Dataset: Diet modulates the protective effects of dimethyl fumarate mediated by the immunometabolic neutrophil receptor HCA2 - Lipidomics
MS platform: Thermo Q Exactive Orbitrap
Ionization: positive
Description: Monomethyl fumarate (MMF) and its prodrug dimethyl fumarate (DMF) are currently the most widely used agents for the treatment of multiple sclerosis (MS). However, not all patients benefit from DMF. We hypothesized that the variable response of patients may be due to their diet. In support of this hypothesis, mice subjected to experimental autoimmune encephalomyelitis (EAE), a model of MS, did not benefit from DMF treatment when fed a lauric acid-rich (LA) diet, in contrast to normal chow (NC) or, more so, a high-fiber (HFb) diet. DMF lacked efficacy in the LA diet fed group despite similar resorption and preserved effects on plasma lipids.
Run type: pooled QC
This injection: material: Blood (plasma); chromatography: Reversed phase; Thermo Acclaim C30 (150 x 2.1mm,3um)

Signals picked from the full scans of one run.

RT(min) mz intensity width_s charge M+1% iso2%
7.40 914.5951 3.9e5 19 2 80 -
7.40 828.0450 3.8e5 11 - - -
7.40 801.6456 3.4e5 19 - - -
7.40 803.6621 3.2e5 19 - - -
7.40 621.4877 2.8e5 24 - - -
7.44 870.5217 5.1e6 17 1 46 13
7.44 1582.0790 3.8e6 14 1 105 -
7.44 1632.0949 2.5e6 11 1 113 -
7.44 1611.1188 2.2e6 11 - - -
7.44 818.5076 1.8e6 14 1 40 -
7.44 926.2659 1.2e6 11 - - -
7.44 1217.8187 8.2e5 12 - - -
7.44 887.5120 7.8e5 31 - - -
7.44 1506.0440 5.9e5 11 1 66 -
7.44 938.5104 5.8e5 27 1 50 -
7.44 764.5181 5.3e5 17 1 66 -
7.44 860.4899 4.4e5 14 - - -
7.44 1006.4995 4.0e5 14 - - -
7.44 928.2673 3.2e5 11 - - -
7.49 820.5065 5.9e6 15 1 45 13
7.49 727.5740 3.8e6 19 1 48 12
7.49 1532.0624 2.9e6 15 1 101 -
7.49 677.5582 2.4e6 12 1 47 -
7.49 1482.0468 2.3e6 9 - - -
7.49 768.4936 2.2e6 15 1 45 -
7.49 1460.0682 1.9e6 9 1 98 -
7.49 429.3715 1.8e6 21 1 33 -
7.49 742.5365 1.7e6 21 1 55 -
7.49 1484.0584 1.1e6 12 - - -
7.49 1167.8024 1.0e6 12 - - -
7.49 837.4939 9.3e5 15 1 45 -
7.49 749.5551 8.7e5 17 1 45 -
7.49 784.5632 8.4e5 17 - - -
7.49 1192.8085 8.3e5 9 - - -
7.49 693.4451 7.9e5 12 - - -
7.49 699.5392 7.4e5 12 - - -
7.49 1046.7198 7.4e5 22 2 165 -
7.49 689.1483 6.0e5 21 3 133 -
7.49 1650.0697 5.8e5 26 1 90 -
7.49 848.5753 5.7e5 15 1 63 -
7.49 573.4871 5.5e5 17 - - -
7.49 777.5843 4.9e5 30 1 53 -
7.49 889.6185 4.4e5 14 - - -
7.49 1600.0489 4.3e5 12 - - -
7.49 956.4786 4.1e5 14 - - -
7.49 810.5936 4.0e5 14 - - -
7.49 839.6011 3.8e5 14 - - -
7.49 704.8262 3.4e5 17 - - -
7.55 623.5023 4.8e6 12 1 43 -
7.55 798.5623 3.1e6 15 1 53 -
7.55 1474.8382 2.1e6 17 - - -
7.55 900.5578 2.0e6 12 - - -
7.55 1024.7054 1.3e6 19 2 113 -
7.55 883.5328 7.5e5 12 1 81 -
7.55 820.5442 6.2e5 15 - - -
7.55 927.4943 6.0e5 12 - - -
7.55 1143.2951 5.1e5 12 - - -
7.55 738.6447 4.2e5 12 - - -
7.55 835.5245 2.6e5 14 - - -
7.55 1226.8010 2.5e5 19 - - -
7.60 1508.0615 2.8e6 13 1 98 83
7.60 894.5219 7.5e5 9 - - -
7.64 711.5399 1.3e7 13 1 39 11
7.64 846.5213 6.6e6 20 1 44 16
7.64 721.5836 6.0e6 17 1 42 -
7.64 1534.0779 5.0e6 17 1 101 106
7.64 880.5820 4.5e6 17 1 51 -
7.64 1558.0782 3.0e6 20 1 95 -
7.64 1486.0818 2.4e6 13 1 102 -
7.64 794.5095 2.2e6 17 - - -
7.64 814.5345 1.7e6 17 - - -
7.64 1467.0860 1.5e6 10 - - -
7.64 825.5838 1.4e6 17 - - -
7.64 743.5688 1.3e6 13 - - -
7.64 824.5778 1.1e6 21 - - -
7.64 1168.3042 8.5e5 23 2 78 -
7.64 1156.8071 8.1e5 13 - - -
7.64 914.5127 7.4e5 17 - - -
7.64 796.5144 4.6e5 14 - - -
7.64 1205.8140 4.2e5 17 - - -
7.71 1512.0966 7.7e6 17 1 79 46
7.71 803.6024 5.0e6 17 1 39 13
7.71 738.5048 3.2e6 14 1 46 -
7.71 1206.3216 3.0e6 17 2 176 -
7.71 788.5195 2.8e6 14 1 61 -
7.71 1652.0786 2.5e6 17 1 99 -
7.71 980.6806 2.2e6 17 2 119 -
7.71 1598.1089 2.2e6 11 - - -
7.71 1002.6932 2.1e6 21 2 115 -
7.71 549.4871 2.1e6 14 - - -
7.71 1517.1027 2.0e6 14 - - -
7.71 1181.3137 1.8e6 14 2 156 -
7.71 1585.6031 1.6e6 14 - - -
7.71 597.4849 1.5e6 17 - - -
7.71 1227.7490 1.4e6 13 - - -
7.71 445.3665 1.1e6 23 - - -
7.71 793.0533 1.0e6 14 - - -
7.71 1571.0829 9.5e5 23 - - -
7.71 649.5160 8.2e5 14 - - -
7.71 1658.1024 7.9e5 13 1 95 -
7.71 1170.8230 7.7e5 35 - - -
7.71 886.5069 7.6e5 14 - - -
7.71 1627.0756 6.9e5 14 - - -
7.71 815.5989 6.8e5 20 - - -
7.71 1571.5889 6.6e5 14 - - -
7.71 1601.0702 5.4e5 27 1 143 -
7.71 660.1320 3.6e5 26 - - -
7.77 896.5358 8.6e6 17 1 61 18
7.77 806.5065 5.0e6 20 - - -
7.77 844.5216 3.6e6 17 1 55 -
7.77 692.5215 2.4e6 18 1 59 -
7.77 913.5247 1.2e6 17 - - -
7.77 964.5201 1.1e6 14 - - -
7.77 1596.0930 1.1e6 14 1 110 -
7.77 804.0431 9.4e5 17 - - -
7.77 1619.5908 8.9e5 17 - - -
7.77 1600.1164 7.6e5 27 - - -
7.77 1218.3218 6.9e5 31 2 139 -
7.77 1645.0989 6.9e5 40 - - -
7.77 865.6207 5.7e5 14 - - -
7.83 818.5669 7.5e6 20 1 59 15
7.83 764.5574 5.4e6 17 1 53 -
7.83 1608.0937 3.3e6 23 1 108 -
7.83 1193.3132 9.5e5 29 2 142 -
7.87 859.5308 1.2e7 13 1 53 17
7.87 881.5133 1.1e7 10 1 56 15
7.87 1615.0679 2.8e6 10 1 103 -
7.87 1735.0843 2.7e6 13 - - -
7.87 1718.0551 2.6e6 10 - - -
7.87 1639.0669 2.5e6 20 1 89 -
7.87 741.5525 1.9e6 13 - - -
7.87 958.6652 1.5e6 27 2 122 -
7.87 1742.0453 1.4e6 16 - - -
7.87 936.6527 1.4e6 20 2 85 -
7.87 1720.0634 1.4e6 19 - - -
7.87 1737.0867 1.3e6 16 - - -
7.87 1662.0534 1.1e6 26 - - -
7.94 1641.0859 8.0e6 13 1 103 54
7.94 718.5371 6.3e6 16 1 38 -
7.94 1663.0651 4.1e6 16 1 117 -
7.94 738.5411 3.1e6 16 1 46 -
7.94 1685.0534 2.7e6 13 1 108 101
7.94 1182.8235 2.4e6 30 - - -
7.94 715.5753 1.7e6 16 1 46 -
7.94 1766.0474 5.8e5 13 - - -
7.99 1538.1125 1.2e7 16 1 92 49
7.99 872.5364 8.0e6 27 1 46 15
7.99 1560.0938 5.8e6 16 1 89 -
7.99 1195.3293 5.7e6 13 2 106 -
7.99 1610.1070 5.3e6 30 1 118 -
7.99 586.4367 3.4e6 9 - - -
7.99 1207.8345 2.5e6 13 1 54 -
7.99 1208.3348 1.8e6 23 2 76 -
7.99 1572.0951 1.7e6 20 1 109 -
7.99 1649.0906 1.6e6 10 - - -
7.99 1654.0985 1.5e6 20 1 115 69
7.99 841.6167 1.5e6 21 - - -
7.99 1183.3264 1.4e6 23 - - -
7.99 1598.6163 1.4e6 20 - - -
7.99 1573.6014 1.3e6 23 2 215 -
7.99 1087.6836 1.2e6 13 - - -
7.99 1629.0901 1.2e6 58 - - -
7.99 1621.1122 1.0e6 9 - - -
7.99 794.0572 8.7e5 13 - - -
7.99 1066.7054 7.1e5 13 - - -
7.99 1219.8304 7.0e5 35 - - -
7.99 1580.0993 6.9e5 17 - - -
7.99 1638.5934 6.6e5 20 - - -
7.99 714.5057 6.1e5 19 - - -
7.99 1699.0687 5.4e5 26 - - -
7.99 1593.0840 5.2e5 27 - - -
7.99 1257.8065 4.8e5 13 2 113 -
8.04 885.5465 4.9e6 17 1 57 29
8.04 907.5302 4.4e6 13 1 49 18
8.04 820.5241 3.8e6 23 1 67 -
8.04 1638.1475 3.6e6 23 1 97 -
8.04 1689.0874 3.3e6 17 1 77 70
8.04 1550.1125 2.8e6 13 1 104 -
8.04 1617.0879 2.8e6 23 1 93 -
8.04 664.5272 2.6e6 17 1 35 -
8.04 805.0530 2.0e6 13 - - -
8.04 1660.1322 1.7e6 13 - - -
8.04 810.6012 1.7e6 14 - - -
8.04 1711.0644 1.3e6 27 1 111 92
8.04 929.5074 1.2e6 17 - - -
8.04 1721.0683 7.3e5 23 - - -
8.04 814.5720 6.5e5 14 - - -
8.04 862.5066 6.4e5 20 - - -
8.04 1363.0181 6.3e5 13 - - -
8.04 911.6157 6.2e5 17 - - -
8.04 1189.3293 5.3e5 20 - - -
8.04 860.5996 4.2e5 20 - - -
8.09 852.5586 1.0e7 14 1 47 -
8.09 878.5672 7.1e6 33 1 50 -
8.09 507.4014 5.0e6 10 - - -
8.09 790.5341 4.5e6 17 1 47 -
8.09 835.5320 4.3e6 14 1 34 -
8.09 857.5167 3.8e6 23 1 56 -
8.09 764.5222 3.0e6 17 1 55 -
8.09 879.4962 1.4e6 13 - - -
